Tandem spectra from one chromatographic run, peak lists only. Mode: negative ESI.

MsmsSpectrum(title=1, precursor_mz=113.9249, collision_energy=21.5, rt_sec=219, peakList={68.9943: 1235, 69.9975: 1317, 97.9297: 1163, 113.9248: 9999})

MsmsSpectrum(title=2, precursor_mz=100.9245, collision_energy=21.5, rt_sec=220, peakList={83.9292: 239, 100.9246: 9999})

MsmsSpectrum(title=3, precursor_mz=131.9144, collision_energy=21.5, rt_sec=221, peakList={69.9694: 165, 69.9735: 905, 99.9242: 1247, 100.9321: 591, 115.9193: 9999})

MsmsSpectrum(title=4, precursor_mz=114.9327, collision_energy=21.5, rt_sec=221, peakList={68.9941: 707, 71.0572: 973, 97.9297: 976, 99.9243: 8573, 114.9327: 9999})

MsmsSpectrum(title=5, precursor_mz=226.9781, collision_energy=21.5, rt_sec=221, peakList={68.9943: 848, 99.9000: 406, 112.9841: 9999, 182.0883: 452, 197.8572: 627})

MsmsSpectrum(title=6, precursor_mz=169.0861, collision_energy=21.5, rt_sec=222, peakList={71.0485: 1030, 74.0969: 645, 125.0959: 9999, 161.8718: 711, 165.9824: 726, 169.0857: 3178})

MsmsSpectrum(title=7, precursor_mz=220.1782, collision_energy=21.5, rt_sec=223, peakList={149.9550: 209, 175.8606: 335, 187.8892: 253, 220.1782: 9999})

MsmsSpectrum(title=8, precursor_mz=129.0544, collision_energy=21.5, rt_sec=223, peakList={85.0278: 9374, 99.9243: 9999, 100.1001: 5771, 115.9471: 6318, 129.0543: 8188})

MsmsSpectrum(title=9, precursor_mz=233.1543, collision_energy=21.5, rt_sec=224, peakList={83.0490: 161, 109.8725: 174, 112.1440: 161, 233.1544: 9999})

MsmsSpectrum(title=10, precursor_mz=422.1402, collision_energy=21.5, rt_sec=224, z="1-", peakList={99.9242: 8158, 100.9324: 2798, 115.9192: 5161, 144.9220: 5390, 146.8803: 1103, 171.1627: 1267, 291.1005: 1143, 371.2354: 1061, 377.1420: 9999})

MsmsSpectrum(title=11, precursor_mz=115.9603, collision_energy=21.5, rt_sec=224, peakList={99.9243: 9999})

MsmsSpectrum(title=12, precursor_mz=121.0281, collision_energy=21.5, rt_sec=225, peakList={56.0074: 437, 69.9645: 441, 79.9624: 470, 87.9712: 493, 121.0282: 9999})

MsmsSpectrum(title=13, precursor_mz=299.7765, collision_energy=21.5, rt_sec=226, peakList={52.0254: 303, 112.9841: 428, 140.1423: 342, 199.8504: 1151, 263.0389: 335, 269.1197: 426, 299.7763: 9999})

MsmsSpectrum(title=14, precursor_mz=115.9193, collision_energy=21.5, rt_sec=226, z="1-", peakList={70.9687: 256, 99.9243: 1136, 115.9193: 9999})

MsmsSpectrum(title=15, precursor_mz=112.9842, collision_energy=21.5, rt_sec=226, peakList={68.9942: 9999, 70.8576: 175, 112.9841: 974})

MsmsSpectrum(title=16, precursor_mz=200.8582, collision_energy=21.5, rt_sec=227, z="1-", peakList={99.9243: 676, 200.8585: 9999})

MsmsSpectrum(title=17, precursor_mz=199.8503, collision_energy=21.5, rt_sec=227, peakList={70.5034: 165, 99.9241: 429, 183.8552: 60, 199.8502: 9999})

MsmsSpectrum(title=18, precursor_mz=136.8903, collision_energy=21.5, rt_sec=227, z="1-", peakList={69.0979: 227, 69.9230: 415, 69.9270: 2912, 93.0331: 610, 136.8904: 9999})

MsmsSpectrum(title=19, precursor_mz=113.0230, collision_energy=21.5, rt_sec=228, peakList={68.9942: 9999})

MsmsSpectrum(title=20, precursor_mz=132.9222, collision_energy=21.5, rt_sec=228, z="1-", peakList={100.9321: 787, 115.9193: 9999, 116.9194: 385, 132.9221: 2109})

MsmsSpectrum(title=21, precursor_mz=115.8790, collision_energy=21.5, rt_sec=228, peakList={99.9243: 9999, 115.8767: 696})

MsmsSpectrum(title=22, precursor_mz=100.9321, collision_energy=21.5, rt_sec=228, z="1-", peakList={99.9243: 3427, 100.9246: 3083, 100.9321: 9999, 100.9649: 77})

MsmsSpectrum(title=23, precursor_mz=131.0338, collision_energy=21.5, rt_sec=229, peakList={85.0645: 501, 87.0435: 1681, 98.9376: 941, 99.9244: 5244, 113.9249: 9999, 131.0333: 1297})

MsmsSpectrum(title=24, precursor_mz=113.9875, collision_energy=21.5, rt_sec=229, peakList={68.9943: 9999, 69.9976: 8679, 97.9298: 6889, 113.9876: 1882})

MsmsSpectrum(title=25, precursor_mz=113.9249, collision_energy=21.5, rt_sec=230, peakList={62.9881: 102, 68.9943: 1590, 69.9975: 1435, 96.9340: 117, 97.9298: 1529, 113.9249: 9999})

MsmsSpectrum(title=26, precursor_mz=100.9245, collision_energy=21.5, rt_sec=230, peakList={99.9243: 3982, 100.8944: 53, 100.9012: 63, 100.9245: 3479, 100.9321: 9999, 100.9663: 63})

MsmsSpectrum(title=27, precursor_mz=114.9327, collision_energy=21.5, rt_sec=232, peakList={52.9960: 168, 68.9942: 901, 69.9723: 1869, 97.0105: 179, 97.9299: 1042, 99.9243: 8105, 114.9327: 9999})

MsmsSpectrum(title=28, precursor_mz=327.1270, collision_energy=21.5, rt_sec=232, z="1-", peakList={56.3113: 284, 69.5106: 3642, 69.5150: 1393, 85.4253: 313, 100.6098: 297, 116.9271: 1192, 129.5372: 336, 145.6804: 315, 198.4409: 320, 327.1268: 9999})

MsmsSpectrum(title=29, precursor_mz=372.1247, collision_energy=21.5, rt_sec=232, peakList={99.9242: 5278, 100.9326: 1664, 115.9191: 3579, 144.9220: 3396, 200.8580: 5156, 212.9100: 4248, 213.9181: 1977, 327.1270: 9999})

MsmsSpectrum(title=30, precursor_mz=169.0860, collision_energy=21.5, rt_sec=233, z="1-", peakList={50.0053: 507, 68.0915: 539, 71.0488: 651, 125.0959: 9999, 169.0860: 2776})

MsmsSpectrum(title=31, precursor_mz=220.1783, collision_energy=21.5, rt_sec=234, peakList={65.8945: 317, 175.8609: 740, 188.8871: 497, 220.1781: 9999})

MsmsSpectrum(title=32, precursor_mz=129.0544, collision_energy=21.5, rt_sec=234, peakList={52.9975: 5219, 60.0512: 5000, 75.9083: 6230, 85.0280: 8456, 99.9243: 9999, 108.9232: 5165})

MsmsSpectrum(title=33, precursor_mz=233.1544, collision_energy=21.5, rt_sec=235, peakList={83.0491: 202, 93.0778: 177, 115.0018: 183, 179.8169: 166, 188.9413: 153, 233.1543: 9999})

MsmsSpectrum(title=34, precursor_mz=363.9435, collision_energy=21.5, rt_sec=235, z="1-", peakList={51.0367: 2800, 115.9190: 5273, 144.9222: 9999, 274.7752: 2737, 327.0239: 2544, 329.2161: 2571, 351.3564: 2834})

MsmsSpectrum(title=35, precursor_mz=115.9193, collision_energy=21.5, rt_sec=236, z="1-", peakList={99.9242: 975, 115.9193: 9999})

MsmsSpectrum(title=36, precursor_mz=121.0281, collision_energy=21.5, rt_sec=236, peakList={54.8489: 305, 58.6127: 321, 61.6039: 335, 69.5110: 2978, 69.5153: 2483, 81.3608: 360, 111.0245: 373, 121.0282: 9999})

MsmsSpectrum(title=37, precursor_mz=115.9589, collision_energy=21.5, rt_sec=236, peakList={99.9243: 9999, 115.9618: 601})

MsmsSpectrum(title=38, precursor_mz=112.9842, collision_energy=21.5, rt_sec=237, peakList={68.9942: 9999, 70.4079: 160, 112.9842: 1092})

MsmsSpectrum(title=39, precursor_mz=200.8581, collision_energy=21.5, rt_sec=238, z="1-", peakList={99.9242: 751, 200.8584: 9999})

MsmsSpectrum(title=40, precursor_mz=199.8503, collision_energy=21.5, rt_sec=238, peakList={99.9242: 402, 199.8503: 9999})

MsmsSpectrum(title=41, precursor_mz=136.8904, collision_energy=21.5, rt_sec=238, peakList={53.9086: 208, 70.9680: 1247, 93.0328: 644, 93.0444: 318, 136.8905: 9999})

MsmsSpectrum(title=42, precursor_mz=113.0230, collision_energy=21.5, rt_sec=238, peakList={68.9942: 9999})

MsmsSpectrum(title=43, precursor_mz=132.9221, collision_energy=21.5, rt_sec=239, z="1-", peakList={100.9322: 851, 115.9193: 9999, 116.9194: 421, 132.9221: 2012})

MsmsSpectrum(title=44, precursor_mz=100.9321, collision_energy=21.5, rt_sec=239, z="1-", peakList={83.9294: 68, 100.9321: 9999})

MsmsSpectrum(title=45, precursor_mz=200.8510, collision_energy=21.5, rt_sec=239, peakList={99.9242: 9999})

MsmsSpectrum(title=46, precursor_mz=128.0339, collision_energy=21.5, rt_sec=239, peakList={70.4388: 9999, 86.1134: 1124, 91.5240: 1077, 98.2993: 1168, 99.9241: 1597, 102.6853: 1060, 112.3596: 969, 128.0339: 8173})

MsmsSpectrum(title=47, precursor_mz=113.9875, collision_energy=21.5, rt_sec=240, peakList={68.9942: 9600, 69.9976: 9999, 95.0909: 818, 97.9300: 7570, 113.9875: 2063})

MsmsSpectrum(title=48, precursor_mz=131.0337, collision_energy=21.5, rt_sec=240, peakList={87.0436: 2341, 99.9243: 5283, 113.9249: 9999, 131.0336: 727})

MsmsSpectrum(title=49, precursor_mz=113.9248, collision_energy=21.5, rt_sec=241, peakList={52.9268: 134, 68.9942: 2118, 69.9976: 2204, 80.0017: 125, 97.9298: 1143, 113.9248: 9999})

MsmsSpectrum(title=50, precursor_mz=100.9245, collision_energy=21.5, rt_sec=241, peakList={70.9130: 711, 100.9245: 9999})

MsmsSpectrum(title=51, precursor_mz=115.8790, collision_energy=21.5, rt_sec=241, peakList={99.9242: 9999})

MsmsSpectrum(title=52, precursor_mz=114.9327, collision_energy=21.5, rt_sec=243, peakList={68.9942: 709, 77.0471: 208, 97.9300: 1037, 99.9243: 7221, 114.9327: 9999})

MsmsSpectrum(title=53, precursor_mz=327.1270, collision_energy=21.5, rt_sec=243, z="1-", peakList={83.9250: 274, 88.9657: 323, 115.9195: 428, 116.9271: 984, 176.0269: 327, 314.1784: 361, 327.1270: 9999})

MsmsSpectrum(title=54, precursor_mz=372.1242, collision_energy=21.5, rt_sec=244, peakList={99.9243: 7939, 112.9844: 2193, 115.9191: 4743, 144.9224: 3486, 199.8508: 2062, 200.8581: 8012, 212.9102: 9130, 213.9178: 4301, 258.9017: 1575, 327.1276: 9999})

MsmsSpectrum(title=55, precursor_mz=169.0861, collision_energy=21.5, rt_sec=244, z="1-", peakList={55.9304: 727, 71.0484: 896, 71.0568: 4528, 97.0648: 790, 125.0957: 9999, 134.8930: 992, 169.0856: 3786})

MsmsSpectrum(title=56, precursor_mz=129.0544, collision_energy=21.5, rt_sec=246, peakList={71.2331: 9999, 71.2368: 8432, 85.0282: 4287, 99.9243: 4116})

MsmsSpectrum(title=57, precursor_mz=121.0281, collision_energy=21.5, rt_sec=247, peakList={70.9856: 280, 74.9537: 350, 121.0281: 9999})

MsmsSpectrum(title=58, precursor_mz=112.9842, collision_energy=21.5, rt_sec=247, peakList={68.9942: 9999, 70.9623: 107, 112.9841: 1079})

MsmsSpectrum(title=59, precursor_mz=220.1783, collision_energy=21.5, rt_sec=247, peakList={175.8607: 925, 187.8869: 615, 215.8455: 691, 220.1782: 9999})

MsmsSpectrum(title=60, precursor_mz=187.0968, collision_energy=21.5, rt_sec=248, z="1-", peakList={70.9120: 2274, 97.9299: 501, 98.9371: 854, 99.9244: 736, 113.9250: 2010, 115.9194: 507, 125.0959: 5288, 142.9272: 503, 159.8930: 705, 187.0967: 9999})

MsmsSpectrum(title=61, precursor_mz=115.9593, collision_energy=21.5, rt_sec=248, peakList={69.9494: 2671, 99.9243: 9999, 115.9565: 551})

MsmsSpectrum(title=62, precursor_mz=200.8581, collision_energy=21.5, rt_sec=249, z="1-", peakList={99.9242: 675, 200.8585: 9999})

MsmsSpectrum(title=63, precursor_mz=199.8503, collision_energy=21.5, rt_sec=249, peakList={70.7736: 186, 99.9241: 414, 199.8502: 9999})

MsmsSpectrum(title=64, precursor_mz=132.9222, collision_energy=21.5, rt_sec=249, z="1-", peakList={100.9321: 696, 115.9193: 9999, 116.9194: 456, 116.9266: 103, 132.9221: 1929})

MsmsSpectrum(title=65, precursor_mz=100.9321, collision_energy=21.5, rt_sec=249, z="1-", peakList={83.9292: 62, 100.9321: 9999})

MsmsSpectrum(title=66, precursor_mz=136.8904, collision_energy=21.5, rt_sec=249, peakList={69.9255: 2068, 93.0330: 351, 93.0443: 268, 136.8905: 9999})

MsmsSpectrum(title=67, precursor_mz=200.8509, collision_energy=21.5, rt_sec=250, peakList={99.9242: 9999})

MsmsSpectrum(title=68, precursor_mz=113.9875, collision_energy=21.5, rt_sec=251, peakList={68.9942: 9695, 69.9976: 9999, 97.9298: 7497, 113.9877: 1665})

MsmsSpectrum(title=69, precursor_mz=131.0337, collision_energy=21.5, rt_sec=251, peakList={79.0572: 601, 85.0642: 703, 87.0436: 987, 99.9243: 5737, 111.0388: 605, 113.9247: 9999, 131.0335: 1272})

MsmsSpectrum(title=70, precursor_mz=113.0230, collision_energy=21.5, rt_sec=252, peakList={68.9942: 9999})

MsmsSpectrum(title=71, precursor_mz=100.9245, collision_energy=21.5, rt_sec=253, peakList={70.9128: 774, 70.9162: 144, 100.9245: 9999})

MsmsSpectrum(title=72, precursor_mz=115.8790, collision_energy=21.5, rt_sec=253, peakList={99.9243: 9999, 115.8817: 624})

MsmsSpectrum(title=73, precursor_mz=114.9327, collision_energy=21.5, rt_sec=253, peakList={57.9556: 156, 68.9941: 671, 69.9412: 142, 97.9300: 835, 99.9243: 7304, 114.9327: 9999})

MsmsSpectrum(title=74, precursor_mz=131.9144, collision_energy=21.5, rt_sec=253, peakList={70.0546: 951, 99.9243: 1063, 100.9320: 585, 115.9193: 9999})

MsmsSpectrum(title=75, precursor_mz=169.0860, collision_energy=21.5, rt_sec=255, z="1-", peakList={79.9770: 736, 125.0957: 9999, 134.8939: 992, 169.0858: 1871})

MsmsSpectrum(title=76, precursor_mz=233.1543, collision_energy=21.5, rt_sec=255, peakList={51.9872: 130, 83.0482: 166, 85.0764: 125, 99.0068: 194, 124.1531: 157, 233.1543: 9999})

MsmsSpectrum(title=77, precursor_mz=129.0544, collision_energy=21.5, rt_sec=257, peakList={85.0278: 4973, 93.8861: 3503, 99.9243: 9999, 129.0546: 4978})

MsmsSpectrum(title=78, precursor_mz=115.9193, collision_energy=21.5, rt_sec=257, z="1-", peakList={99.9243: 904, 115.9193: 9999})

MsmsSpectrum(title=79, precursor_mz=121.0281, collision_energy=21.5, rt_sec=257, peakList={54.0976: 375, 59.8049: 326, 62.7236: 357, 71.2255: 362, 71.2331: 1235, 71.2369: 805, 80.5124: 349, 85.1450: 320, 106.3643: 341, 121.0282: 9999})

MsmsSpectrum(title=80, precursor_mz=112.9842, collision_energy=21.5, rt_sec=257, peakList={68.9942: 9999, 70.2133: 240, 112.9842: 1060})

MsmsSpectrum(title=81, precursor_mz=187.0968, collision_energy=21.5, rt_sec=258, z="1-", peakList={70.9110: 2300, 70.9143: 604, 98.9376: 771, 99.9242: 532, 113.9246: 1460, 125.0958: 4472, 142.9280: 535, 158.8919: 508, 159.8925: 496, 187.0966: 9999})

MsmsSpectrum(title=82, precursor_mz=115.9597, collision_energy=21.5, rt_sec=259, peakList={99.9243: 9999, 115.9590: 521})

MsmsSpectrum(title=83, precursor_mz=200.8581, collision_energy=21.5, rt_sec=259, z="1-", peakList={99.9242: 809, 200.8585: 9999})

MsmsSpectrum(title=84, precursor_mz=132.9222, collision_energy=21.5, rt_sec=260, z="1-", peakList={100.9321: 826, 115.9193: 9999, 116.9195: 411, 132.9221: 2125})

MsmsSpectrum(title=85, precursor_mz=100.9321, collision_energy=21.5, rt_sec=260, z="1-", peakList={83.9293: 69, 100.9321: 9999})

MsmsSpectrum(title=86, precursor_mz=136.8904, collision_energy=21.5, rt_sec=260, peakList={69.0713: 2937, 69.0755: 1880, 93.0331: 614, 93.0442: 332, 136.8904: 9999})

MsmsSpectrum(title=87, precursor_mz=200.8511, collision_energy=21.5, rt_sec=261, peakList={99.9242: 9999})

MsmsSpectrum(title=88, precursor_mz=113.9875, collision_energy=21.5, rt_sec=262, peakList={68.0999: 582, 68.9942: 9656, 69.9449: 816, 69.9976: 9999, 97.9300: 5570, 113.9875: 1729})

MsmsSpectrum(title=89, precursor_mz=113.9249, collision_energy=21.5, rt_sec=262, peakList={63.9298: 132, 68.9942: 1483, 69.9975: 1380, 97.9298: 1061, 113.9249: 9999})

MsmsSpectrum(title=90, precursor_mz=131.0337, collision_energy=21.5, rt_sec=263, peakList={57.0330: 711, 85.0646: 858, 87.0438: 1368, 99.9244: 4694, 113.9249: 9999, 131.0336: 1257})

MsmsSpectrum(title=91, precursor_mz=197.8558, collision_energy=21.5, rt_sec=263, peakList={94.9239: 263, 162.8381: 397, 197.8558: 9999})

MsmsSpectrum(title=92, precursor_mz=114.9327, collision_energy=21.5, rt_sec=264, peakList={68.9942: 1108, 97.9299: 785, 99.9243: 7421, 110.0268: 197, 114.9327: 9999})

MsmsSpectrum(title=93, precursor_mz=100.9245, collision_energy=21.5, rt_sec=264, peakList={99.9243: 3803, 100.8987: 64, 100.9245: 4118, 100.9321: 9999, 100.9620: 74})

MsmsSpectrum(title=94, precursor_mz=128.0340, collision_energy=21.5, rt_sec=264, peakList={51.1853: 1752, 52.6168: 1546, 52.9516: 1954, 70.9661: 9237, 94.7321: 1518, 96.5876: 1730, 105.4148: 1640, 128.0340: 9999})

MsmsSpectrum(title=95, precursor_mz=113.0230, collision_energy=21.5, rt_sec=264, peakList={68.9942: 9999, 70.8923: 174})

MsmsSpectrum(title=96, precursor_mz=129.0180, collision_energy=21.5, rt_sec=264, peakList={52.2547: 3117, 70.6150: 2298, 71.1758: 9999, 71.1800: 5854, 85.0276: 3466, 99.9242: 4753, 115.6029: 3086})

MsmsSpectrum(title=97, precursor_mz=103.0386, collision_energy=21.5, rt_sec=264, peakList={57.0330: 4910, 58.9899: 1433, 100.9246: 9999, 100.9303: 1589, 103.0386: 2497})

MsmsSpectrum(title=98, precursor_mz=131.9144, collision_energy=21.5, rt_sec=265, peakList={99.9243: 1280, 100.9319: 529, 115.9193: 9999})

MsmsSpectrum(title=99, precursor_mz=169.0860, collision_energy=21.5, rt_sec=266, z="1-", peakList={52.9152: 670, 87.1021: 621, 125.0958: 9999, 134.8927: 1426, 140.1111: 633, 142.0994: 742, 169.0860: 3405})

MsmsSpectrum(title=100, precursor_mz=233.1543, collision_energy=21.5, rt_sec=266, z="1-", peakList={96.1031: 177, 198.1686: 189, 233.1542: 9999})

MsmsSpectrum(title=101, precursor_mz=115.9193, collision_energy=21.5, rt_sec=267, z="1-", peakList={69.6467: 244, 99.9243: 1079, 115.9193: 9999})

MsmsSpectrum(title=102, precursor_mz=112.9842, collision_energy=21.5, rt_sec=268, peakList={68.9942: 9999, 70.8213: 180, 112.9842: 1057})

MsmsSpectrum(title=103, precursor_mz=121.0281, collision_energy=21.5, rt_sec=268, peakList={56.0051: 439, 69.8014: 4235, 69.8055: 1133, 85.6898: 434, 97.2673: 396, 121.0281: 9999})

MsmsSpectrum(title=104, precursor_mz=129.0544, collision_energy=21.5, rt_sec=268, peakList={62.7372: 2419, 71.2270: 3264, 71.2335: 9999, 71.2373: 7309, 73.8699: 2780, 82.1136: 2854, 85.0278: 3347, 90.1707: 2556, 95.5573: 2695, 129.0546: 3188})

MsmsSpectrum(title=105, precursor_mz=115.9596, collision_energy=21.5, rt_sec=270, peakList={99.9243: 9999, 115.9585: 688})

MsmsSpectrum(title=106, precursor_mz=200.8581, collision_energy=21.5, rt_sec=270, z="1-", peakList={99.9242: 671, 200.8586: 9999})

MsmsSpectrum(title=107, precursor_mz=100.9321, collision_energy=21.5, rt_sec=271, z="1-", peakList={83.9293: 85, 97.0955: 56, 100.9321: 9999})

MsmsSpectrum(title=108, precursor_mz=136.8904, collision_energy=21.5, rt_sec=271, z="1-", peakList={93.0330: 598, 136.8905: 9999})

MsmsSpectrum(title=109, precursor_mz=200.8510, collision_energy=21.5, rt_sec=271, peakList={99.9242: 9999})

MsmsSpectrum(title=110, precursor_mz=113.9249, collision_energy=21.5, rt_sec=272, peakList={58.9787: 113, 60.0168: 123, 68.9942: 1505, 69.9975: 1271, 70.9454: 311, 70.9496: 498, 97.9297: 915, 101.1308: 125, 109.1411: 126, 113.9249: 9999})

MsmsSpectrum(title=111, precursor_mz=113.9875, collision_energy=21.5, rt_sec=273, peakList={68.9942: 9999, 69.9975: 9177, 87.0204: 762, 97.9298: 7636, 113.9875: 2397})

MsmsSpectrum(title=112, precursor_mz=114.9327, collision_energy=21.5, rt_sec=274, peakList={52.9896: 207, 68.9942: 709, 97.9299: 850, 99.9243: 8573, 114.9327: 9999})

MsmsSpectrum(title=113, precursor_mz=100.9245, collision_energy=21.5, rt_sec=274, peakList={99.9243: 3403, 100.8957: 65, 100.9022: 73, 100.9245: 3933, 100.9321: 9999, 100.9647: 53})

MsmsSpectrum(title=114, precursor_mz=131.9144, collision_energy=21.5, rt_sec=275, peakList={55.9531: 101, 78.9872: 103, 99.9243: 1310, 100.9321: 419, 115.8787: 104, 115.9193: 9999})

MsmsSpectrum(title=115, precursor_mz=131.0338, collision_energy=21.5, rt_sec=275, peakList={87.0437: 1576, 99.9241: 4379, 113.9248: 9999})

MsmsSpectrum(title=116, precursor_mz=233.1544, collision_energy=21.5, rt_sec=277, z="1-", peakList={66.9025: 152, 83.0485: 323, 233.1544: 9999})

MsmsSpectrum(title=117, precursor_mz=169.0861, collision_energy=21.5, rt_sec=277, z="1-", peakList={71.2256: 846, 71.2322: 2553, 71.2361: 1606, 87.7299: 706, 92.2771: 748, 101.7626: 949, 125.0958: 9999, 169.0862: 3718})

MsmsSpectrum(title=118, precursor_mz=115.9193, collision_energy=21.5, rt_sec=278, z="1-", peakList={99.9244: 868, 115.9193: 9999})

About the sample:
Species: Solanum lycopersicum
Instrument: Thermo Q Exactive Plus Orbitrap
Preparation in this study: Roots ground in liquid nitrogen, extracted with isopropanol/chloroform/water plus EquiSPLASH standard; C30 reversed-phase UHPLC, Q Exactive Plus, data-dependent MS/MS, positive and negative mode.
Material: roots
Extract: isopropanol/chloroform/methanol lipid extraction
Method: C30 reversed phase, negative mode
Treatment: hypoxia (48 h waterlogging)
Strain: Moneymaker
Data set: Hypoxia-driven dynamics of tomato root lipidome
